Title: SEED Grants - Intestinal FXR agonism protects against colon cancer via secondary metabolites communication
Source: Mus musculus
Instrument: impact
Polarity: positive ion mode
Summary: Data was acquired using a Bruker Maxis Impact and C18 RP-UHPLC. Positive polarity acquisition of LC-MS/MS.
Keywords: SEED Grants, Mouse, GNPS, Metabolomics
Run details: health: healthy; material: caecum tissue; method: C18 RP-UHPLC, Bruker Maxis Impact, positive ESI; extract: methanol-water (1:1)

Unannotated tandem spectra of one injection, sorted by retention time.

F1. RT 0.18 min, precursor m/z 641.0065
>30%: 602.0172, 603.0201, 381.8958, 251.0284, 288.9558, 350.9357 | 5-30%: 582.1589, 363.9575, 485.8973, 442.7487, 367.0471, 560.2471, 330.0054, 352.9406, 454.7905

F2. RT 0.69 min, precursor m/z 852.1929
>30%: 229.1547 | 5-30%: 231.1701, 230.1572, 622.0293 | <5%: 232.1706, 86.0952, 185.1664, 623.0483, 233.1503

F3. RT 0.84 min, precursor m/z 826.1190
>30%: 622.0288 | 5-30%: 188.0705, 623.0318, 205.0969 | <5%: 189.0747, 146.0600, 540.0071, 624.0338, 206.1012

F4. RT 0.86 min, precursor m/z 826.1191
>30%: 622.0292, 188.0705 | 5-30%: 623.0316, 205.0970 | <5%: 189.0741, 146.0604, 540.0060, 624.0359

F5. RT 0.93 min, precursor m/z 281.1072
>30%: 136.0609, 120.0826, 162.0405 | 5-30%: 119.0359, 103.0544, 200.0715, 137.0457, 137.0673, 235.0954, 144.0807, 247.8997, 163.0459, 93.0464, 172.0759, 129.1031, 149.0211, 246.1500, 175.0878, 173.0774, 224.1414, 189.1028, 93.1056

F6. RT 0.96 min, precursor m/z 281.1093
>30%: 120.0810, 136.0599 | 5-30%: 162.0410, 103.0549, 110.0695, 95.0856, 86.9514, 163.0512, 191.0751, 84.0919, 121.0394, 145.1020, 149.1070, 199.1025, 121.0841 | <5%: 217.1059, 227.1004, 149.0336, 159.0244, 135.1070, 146.0607, 115.0544

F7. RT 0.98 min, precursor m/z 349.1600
>30%: 186.0773, 188.0921 | 5-30%: 295.1324, 214.0705, 160.0982, 124.0758, 313.1430, 112.0737, 158.0823, 170.0861, 174.0742, 102.0530, 267.1315, 119.0566, 100.0728, 199.1421, 126.0508, 285.1515, 331.1482, 146.0972, 213.1185, 138.0906

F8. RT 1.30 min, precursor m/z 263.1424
>30%: 120.0815 | 5-30%: 103.0536, 167.0202, 93.0736, 111.0942, 113.1060, 137.0092, 168.9769, 153.0141, 195.1377, 92.0580, 159.8711, 96.0794, 148.0858, 97.0319, 85.0791, 146.0038, 158.0035, 221.0962, 182.9951, 204.0508, 172.0547

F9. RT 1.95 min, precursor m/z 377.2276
>30%: 200.1286, 323.2006, 164.1078 | 5-30%: 170.0641, 98.0947, 166.1206, 184.1033, 148.0551, 159.0898, 228.1206, 277.1891, 167.0776, 341.2042, 217.0887, 182.1192, 111.0816, 266.9615, 154.0524, 347.9692, 222.1237, 371.9636, 132.0748

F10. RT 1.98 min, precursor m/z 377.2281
>30%: 200.1267 | 5-30%: 166.1210, 164.1088, 323.1928, 149.0115, 131.0596, 201.1316, 136.0726, 324.2038, 182.1322, 159.0916, 86.0965, 205.0898, 110.0968, 287.9452, 227.0655, 182.1167, 218.1400, 170.0589, 199.1740, 288.1548, 148.1139

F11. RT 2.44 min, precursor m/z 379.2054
>30%: 200.1275, 164.1048 | 5-30%: 110.0713, 323.1936, 182.1186, 201.1258, 136.0779, 147.0797, 166.1236, 131.0611, 102.0512, 165.1218, 324.2054, 228.1265, 183.1148, 130.0870, 167.0209, 120.0817, 315.1739, 182.0851, 141.0968, 244.0934

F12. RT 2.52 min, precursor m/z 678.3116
>30%: 375.1332, 246.0894 | 5-30%: 488.2189, 244.0902, 358.1085, 559.2547, 361.1723, 376.1365, 471.1901, 357.1784, 104.0530, 243.1330, 229.0653, 215.1408, 173.0923, 678.3101, 247.0949, 185.1253, 226.0791, 216.0984, 660.2924, 446.1694

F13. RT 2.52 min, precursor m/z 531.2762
>30%: 228.1328, 200.1399, 187.1071, 211.1063 | 5-30%: 343.1642, 284.1282, 201.1448, 183.1143, 215.1005, 326.1337, 189.1220, 155.1181, 229.1447, 86.0979, 310.1754, 239.1044, 229.1159, 155.0787, 171.0737, 308.1229, 309.1098, 300.1360

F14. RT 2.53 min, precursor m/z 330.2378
>30%: 136.0760 | 5-30%: 91.0539, 119.0508, 149.0603, 132.1013, 110.0713, 137.0836, 169.1336, 185.1637, 201.1267, 120.0793, 173.1335, 142.1184, 118.0616, 233.1539, 240.0963 | <5%: 175.1197, 283.1400, 132.0775, 203.0788, 226.1207, 121.0955

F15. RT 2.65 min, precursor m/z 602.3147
>30%: 186.0870, 254.1498 | 5-30%: 169.0594, 299.1692, 397.1714, 229.1169, 187.1043, 158.0934, 513.2654, 414.1966, 343.1620, 228.1323, 215.1006, 325.1856, 201.1256, 308.1235, 200.1416, 255.1418, 252.0979, 141.0670, 468.2456, 185.0924

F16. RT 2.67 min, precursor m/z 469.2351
>30%: 120.0810, 212.1028, 218.1494, 203.1217, 240.0988, 147.1127, 158.0998, 110.0708, 183.1127, 217.0833, 235.1077, 130.0867, 195.0776, 252.1090 | 5-30%: 201.1231, 129.1017, 189.0861, 365.2160, 155.1177, 249.0971, 221.1035, 84.0444

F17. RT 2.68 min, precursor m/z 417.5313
>30%: 136.0754, 110.0709 | 5-30%: 201.1230, 221.1035, 249.0983, 119.0499, 257.1400, 285.1358, 233.0932, 91.0547, 185.0541, 220.1192, 294.1826, 184.0705, 137.0773, 147.0432, 202.0824, 120.0796, 147.1118, 167.0456, 157.0605, 176.0820

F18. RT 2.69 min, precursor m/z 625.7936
>30%: 623.0326 | 5-30%: 622.0289, 624.0330, 136.0764, 541.0085, 540.0086 | <5%: 559.0165, 477.9903, 478.9917, 476.9940, 393.9724, 413.9784, 233.0957, 431.2384, 393.1414, 424.1893, 542.0094, 294.1811, 415.9742, 137.0783, 257.1434, 230.0766

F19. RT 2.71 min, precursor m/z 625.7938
>30%: 623.0319 | 5-30%: 622.0278, 624.0342, 541.0092, 540.0079, 559.0190 | <5%: 477.9882, 542.0115, 558.0134, 478.9898, 476.9957, 136.0771, 456.9825, 455.9894, 475.9928, 393.9782, 415.9742, 291.9398, 394.9759, 331.9574, 267.9415, 416.9758

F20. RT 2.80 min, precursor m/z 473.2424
>30%: 120.0808, 177.1021 | 5-30%: 426.2104, 226.1152, 187.1069, 127.0879, 169.1313, 136.0750, 215.1397, 205.0959, 255.1103, 110.0711, 233.1286, 197.1300, 130.0886, 342.6864, 316.1833, 173.1266, 213.1198, 352.1651, 155.0797, 215.0796

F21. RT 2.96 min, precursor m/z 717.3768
>30%: 242.1499, 327.1276 | 5-30%: 86.0977, 476.2304, 717.3762, 346.1370, 440.2153, 370.2080, 586.2899, 217.0986, 157.1330, 215.1443, 243.1312, 216.0936, 458.2197, 457.2323, 506.2207, 256.0908, 455.1948, 199.0674, 423.1862, 259.1701

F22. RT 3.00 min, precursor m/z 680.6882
>30%: 622.0282, 299.1228, 281.1139, 231.1353, 317.1324, 213.1243 | 5-30%: 197.1181, 239.1028, 546.3222, 185.1644, 221.0931, 156.0645, 475.2849, 134.0602, 300.1244, 232.1345, 222.0756, 129.1022, 128.0722, 196.1003, 301.1344, 234.1476

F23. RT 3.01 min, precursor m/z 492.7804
>30%: 120.0804, 216.0985, 191.1176, 258.1435 | 5-30%: 129.1010, 379.1609, 136.0751, 257.1594, 217.0979, 215.1375, 227.1040, 275.1695, 187.1419, 249.1619, 192.1226, 105.0651, 199.0690, 219.1142, 198.0861, 130.0869, 247.1096, 405.2116

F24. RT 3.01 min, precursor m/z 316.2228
>30%: 188.0705, 146.0580 | 5-30%: 170.0602, 144.0800, 149.0591, 132.0805, 159.0895, 129.1028, 225.1010, 84.0439, 130.0859, 120.0815, 270.1203, 130.0650, 110.0706, 157.1340, 97.0775, 178.1329, 225.1297, 123.0438, 189.0712, 176.0468

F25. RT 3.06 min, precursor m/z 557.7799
>30%: 120.0810, 191.1180, 110.0725, 472.2742 | 5-30%: 155.0800, 219.1308, 425.1773, 228.1352, 254.1511, 136.0758, 219.1176, 201.1229, 226.1557, 407.1760, 225.1023, 129.1035, 197.1027, 348.1517, 181.0982, 244.1648, 203.1107, 167.0852

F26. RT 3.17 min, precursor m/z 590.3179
>30%: 590.3128, 233.1293, 136.0740, 261.1241 | 5-30%: 362.1722, 477.2349, 493.2634, 265.1193, 358.1729, 110.0735, 183.1042, 195.1112, 167.1152, 475.2517, 129.1036, 378.1979, 237.1233, 126.0593, 243.1367, 494.2735, 415.1886, 234.1309

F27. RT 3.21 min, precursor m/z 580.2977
>30%: 136.0749 | 5-30%: 159.0808, 231.1712, 187.0828, 180.1015, 249.1568, 120.0799, 263.1389, 197.1198, 330.1243, 350.1301, 277.1564, 227.1397, 183.0999, 301.1207, 185.1661, 171.0747, 104.0566, 229.1572, 137.0807, 399.2245, 263.0810

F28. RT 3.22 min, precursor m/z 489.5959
>30%: 120.0811, 191.1205, 110.0736, 229.1517 | 5-30%: 209.1387, 481.2646, 249.0972, 183.1114, 368.2213, 254.1256, 267.1126, 183.1492, 136.0780, 364.1607, 219.1124, 199.1087, 481.7614, 86.0967, 201.1239, 311.1888, 482.2640, 197.1284

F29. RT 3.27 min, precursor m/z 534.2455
>30%: 183.1019 | 5-30%: 120.0796, 408.2153, 213.1206, 159.0904, 204.1347, 203.0694, 201.1238, 187.1109, 337.0998, 86.0985, 207.1129, 249.1261, 171.1139, 409.2232, 256.1288, 185.0616, 184.1068, 255.1210, 244.1625, 231.0645, 157.1012

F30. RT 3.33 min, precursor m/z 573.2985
>30%: 183.1024, 184.1058 | 5-30%: 229.0939, 212.1052, 245.0780, 344.1318, 457.2221, 185.0948, 120.0790, 361.1546, 342.1792, 448.2063, 167.0834, 171.1152, 157.0963, 201.1266, 197.1636, 429.2353, 215.1369, 440.2493, 84.0804, 324.1590

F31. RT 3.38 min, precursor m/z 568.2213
>30%: 197.1185 | 5-30%: 198.1199, 183.1035, 196.1115 | <5%: 201.1219, 182.0961, 120.0787

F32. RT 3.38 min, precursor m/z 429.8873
>30%: 120.0812, 110.0710, 216.1225, 261.1580, 195.0861, 294.1569, 129.1014 | 5-30%: 167.0921, 251.1475, 130.0844, 358.1710, 423.1994, 178.0593, 212.1024, 375.1986, 159.0910, 186.1239, 276.1400, 187.1075, 204.1348, 284.1202, 102.0897

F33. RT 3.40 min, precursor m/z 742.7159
>30%: 299.1232, 231.1329, 317.1331, 213.1240, 156.0663 | 5-30%: 546.3237, 281.1145, 285.1579, 221.0922, 300.1254, 174.0764, 275.1248, 257.1118, 257.1602, 239.1035, 232.1345, 180.0667, 197.1192, 177.1038, 475.2879, 234.1447, 146.0806

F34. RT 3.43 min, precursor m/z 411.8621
>30%: 110.0715, 120.0815, 195.0867, 203.1178, 326.1283, 221.1275, 178.0630 | 5-30%: 167.0927, 251.1199, 183.1138, 103.0531, 267.1089, 136.0745, 358.1497, 158.0936, 384.1882, 196.0910, 251.1523, 194.0921, 111.0757, 176.1021, 204.1242

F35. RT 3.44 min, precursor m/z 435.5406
>30%: 110.0722, 221.1288, 120.0807, 203.1178, 195.0877, 326.1274, 136.0752, 158.0957, 167.0917 | 5-30%: 176.1068, 251.1187, 267.1075, 273.1370, 396.2073, 358.1523, 301.1272, 222.1303, 196.0912, 348.1678, 239.1127, 212.1179, 262.1437

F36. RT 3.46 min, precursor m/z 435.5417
>30%: 110.0710, 120.0813, 221.1281, 195.0870, 167.0945, 203.1168, 217.1384, 358.1492 | 5-30%: 178.0620, 326.1273, 136.0745, 172.1177, 273.1327, 158.0960, 86.0948, 196.0911, 251.1534, 212.1191, 189.1232, 255.1080, 414.2061, 143.1171

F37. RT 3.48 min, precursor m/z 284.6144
>30%: 183.1033, 197.1161, 219.1376, 184.1051 | 5-30%: 177.0899, 198.1250, 189.1241, 120.0415, 194.0861, 182.0925, 234.0907, 224.0664, 196.1113, 137.0598, 165.0925, 243.0285, 200.1036, 220.1126, 118.0622, 211.1012, 144.0769, 193.1336

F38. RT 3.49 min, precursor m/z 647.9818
>30%: 136.0761, 159.0927 | 5-30%: 187.0850, 258.1585, 197.1216, 286.1553, 314.1353, 529.7664, 204.1345, 336.1219, 226.1191, 235.1455, 432.2275, 183.1016, 229.1538, 299.1427, 145.0584, 129.1024, 213.0890, 215.1406, 259.1592, 143.1207

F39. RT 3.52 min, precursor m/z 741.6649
>30%: 293.1120, 136.0767, 265.1187, 185.1662, 342.1316 | 5-30%: 455.2123, 185.0891, 211.1348, 213.0869, 294.1148, 213.1586, 343.1342, 137.0797, 456.1716, 542.2567, 214.1615, 262.1192, 276.0828, 120.0811, 215.1355, 248.1137, 266.1186

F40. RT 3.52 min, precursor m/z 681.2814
>30%: 622.0270 | 5-30%: 136.0767, 197.1200, 284.0902, 231.1727, 245.0903, 301.1055, 623.0297, 247.1031, 575.2026, 429.1618, 104.0533, 272.1232, 199.1099, 412.1403, 358.1579, 604.2333, 300.1283, 251.1074, 201.1207, 198.1199, 593.2120

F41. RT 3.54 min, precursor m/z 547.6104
>30%: 159.0916, 183.1035, 209.1012, 187.1051, 120.0821, 395.1844 | 5-30%: 192.0764, 376.2174, 110.0717, 359.1857, 415.1985, 181.1087, 201.1189, 219.1510, 248.1601, 197.1260, 184.1096, 324.1461, 170.0606, 129.1009, 316.1243, 242.1515

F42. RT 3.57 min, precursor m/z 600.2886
>30%: 211.1333 | 5-30%: 212.1368, 197.1163, 233.1156, 407.3254, 110.0679, 210.1299, 120.0793, 234.1283, 399.2265, 547.2991, 311.1945, 474.2394, 183.1139, 187.0808, 253.0901, 201.1242, 184.0707, 593.9616, 215.1387, 279.1222, 548.3050

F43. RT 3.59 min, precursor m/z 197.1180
>30%: 197.1179, 182.0937, 155.0830 | 5-30%: 181.0870, 154.0730, 183.0952, 166.0805, 195.1060, 167.0835, 168.0895, 152.0640, 153.0670 | <5%: 156.0894, 194.0962, 104.0547, 180.0770, 165.0671, 141.0839, 140.0505, 135.0055, 184.9797, 110.0743

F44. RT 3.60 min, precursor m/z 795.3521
>30%: 219.1478, 247.1432, 120.0810, 201.1240, 173.1276, 361.1829 | 5-30%: 262.1182, 695.2894, 197.1192, 220.1492, 637.2522, 251.0522, 330.1696, 155.1196, 234.1262, 686.2902, 686.7883, 695.7924, 219.0837, 345.1373, 687.2949, 248.1488

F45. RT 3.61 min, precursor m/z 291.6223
>30%: 197.1174, 183.1024 | 5-30%: 211.1319, 198.1233, 148.0764, 106.0702, 214.1221, 98.0558, 212.1398, 120.0820, 99.0620, 184.1052, 148.0387, 229.1409, 210.1269, 166.0756, 117.0615, 137.0495 | <5%: 145.0821, 181.0845, 146.0596, 110.0701

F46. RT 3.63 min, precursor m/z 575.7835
>30%: 183.1024, 494.2541, 120.0823, 495.2603 | 5-30%: 197.1219, 385.2187, 185.1647, 369.1898, 215.1409, 211.1377, 159.0893, 104.0533, 212.1381, 265.1124, 365.1303, 132.1064, 112.0908, 259.1051, 243.1400, 380.1444, 330.1274, 445.1503

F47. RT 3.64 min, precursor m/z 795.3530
>30%: 300.1557, 187.0718 | 5-30%: 272.1618, 277.1188, 249.1219, 301.1570, 576.2700, 447.2225, 378.1617, 201.1231, 477.2329, 233.1596, 219.1302, 187.1094, 120.0798, 448.2271, 495.2466, 677.3216, 318.1828, 247.1416, 121.0839, 86.0964

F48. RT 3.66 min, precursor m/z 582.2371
>30%: 211.1335 | 5-30%: 183.1025, 212.1372, 197.1184, 184.1068 | <5%: 210.1283, 136.0762, 483.2560, 195.1021, 213.1407, 170.0597, 454.2508, 187.1471, 183.1403, 217.1166, 201.1260, 196.1159, 562.2003, 482.2488, 167.0831, 217.0780, 86.0973

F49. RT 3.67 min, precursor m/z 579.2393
>30%: 211.1335, 183.1029 | 5-30%: 212.1375, 184.1065, 210.1284 | <5%: 182.0967, 197.1183, 120.0802, 188.0697, 454.2564, 436.2478, 159.0880, 205.0949, 482.2484, 213.0865, 136.0750, 196.1109, 432.2206, 455.2614, 213.1480, 483.2588, 195.1002

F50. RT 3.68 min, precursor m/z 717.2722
>30%: 305.1067, 717.2712, 183.1025, 287.0964, 234.0678, 578.2430 | 5-30%: 201.1121, 132.0119, 541.1915, 200.0646, 174.1002, 306.1086, 323.1185, 345.1550, 468.1711, 607.2053, 450.1584, 202.0968, 176.0807, 227.1281, 699.3149, 198.1131

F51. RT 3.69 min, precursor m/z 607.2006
>30%: 235.1431, 187.1441, 136.0752, 263.1382, 215.1408, 364.1855 | 5-30%: 346.1773, 211.1342, 197.1204, 245.1845, 320.1622, 120.0839, 183.1018, 236.1452, 480.2754, 459.2591, 201.1228, 199.1835, 346.2283, 110.0710, 264.1462, 234.1308

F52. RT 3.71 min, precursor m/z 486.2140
>30%: 183.1026 | 5-30%: 184.1055, 484.3016, 182.0957 | <5%: 156.0763, 110.0708, 438.2924, 181.0891

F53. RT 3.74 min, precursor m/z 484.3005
>30%: 183.1024, 484.3015 | 5-30%: 438.2939, 184.1067, 182.0957, 110.0708, 156.0778 | <5%: 439.3012, 120.0819, 420.2873, 166.0753, 109.1022, 482.2888, 181.0866, 293.2126, 136.0741, 248.1058, 466.2949, 139.1120, 132.0811, 255.0718, 217.0798

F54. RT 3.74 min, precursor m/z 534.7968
>30%: 183.1033 | 5-30%: 197.1169, 184.1077, 182.0952 | <5%: 211.1349, 132.0783, 120.0809, 156.0748, 217.1266, 136.0769, 110.0741, 292.1352, 157.1338, 207.1129, 372.1897, 129.1055, 245.0907, 458.2606, 208.1349, 227.1310, 130.0860, 223.1544

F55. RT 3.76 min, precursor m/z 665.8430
>30%: 229.0935, 342.1763, 622.0303, 203.1366, 212.0652, 186.0857 | 5-30%: 455.2640, 184.0700, 197.1193, 526.2958, 217.1354, 654.3653, 243.1082, 200.1045, 211.1361, 201.0944, 101.0722, 215.1383, 257.1252, 410.2376, 343.1814, 271.1401

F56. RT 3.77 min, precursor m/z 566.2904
>30%: 136.0772, 197.1174, 120.0824, 233.1299, 249.1573, 219.1505 | 5-30%: 460.2216, 183.1036, 261.1216, 189.0708, 247.1449, 185.1623, 211.1290, 277.1559, 216.1013, 332.1606, 198.1223, 173.1281, 233.1648, 182.0961, 261.1584, 393.1811

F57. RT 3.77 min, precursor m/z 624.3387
>30%: 622.0286 | 5-30%: 540.0059 | <5%: 477.9893, 558.0166, 475.9952, 393.9706, 455.9883, 413.9765, 415.9729, 541.0105, 331.9529, 211.1332, 289.9438

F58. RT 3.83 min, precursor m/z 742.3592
>30%: 227.1047, 479.2124, 136.0744, 199.1074, 314.1339 | 5-30%: 201.1240, 166.0840, 253.1171, 132.0826, 480.2172, 159.0920, 170.0582, 567.7975, 120.0804, 231.0944, 215.1383, 397.2097, 130.0877, 333.0641, 350.1305, 364.1473, 340.1817

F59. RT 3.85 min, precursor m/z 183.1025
>30%: 183.1025, 166.0773, 181.0865 | 5-30%: 165.0674, 167.0795, 180.0776, 168.0760, 116.0580, 153.0746, 142.0759, 169.0603, 142.0513, 154.0809, 141.0709, 169.0881 | <5%: 136.9539, 170.9987, 129.0734, 144.0780, 152.0603, 180.1188, 175.0278

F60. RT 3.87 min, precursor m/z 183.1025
>30%: 183.1019, 181.0867, 166.0762 | 5-30%: 180.0814, 167.0772, 165.0711, 168.0807, 154.0758, 144.0793, 141.0684, 164.0622, 156.0896, 143.0696 | <5%: 116.0633, 128.0643, 140.0589, 139.0594, 168.0567, 142.0761, 157.0855, 169.0648, 163.0569

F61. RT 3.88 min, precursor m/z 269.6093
>30%: 183.1025, 184.1095, 199.0735 | 5-30%: 166.0758, 185.1137, 167.0832, 169.0869, 182.0941, 200.0778, 168.0851, 198.0659 | <5%: 216.1013, 246.1272, 201.1146, 170.0943, 181.0880, 153.0710, 165.0728, 133.0893, 230.1105, 171.1001, 106.0680

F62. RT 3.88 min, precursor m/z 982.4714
>30%: 473.2238, 797.3993, 227.1019, 356.1445, 474.2321, 798.4056 | 5-30%: 229.1208, 298.1383, 199.1058, 247.1270, 455.2197, 500.2738, 357.1448, 387.1894, 684.3195, 408.1918, 357.2491, 183.1108, 536.2490, 574.2729, 593.2898, 413.1788

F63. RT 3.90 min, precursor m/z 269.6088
>30%: 183.1021, 199.0743, 184.1093 | 5-30%: 185.1147, 166.0751, 197.1192, 146.0601, 235.1346, 198.0649, 204.1666, 233.1253, 234.1301, 167.0808, 133.9696, 120.0778, 174.0626, 186.1213, 117.0595 | <5%: 216.1499, 167.0177, 169.0917, 119.0007
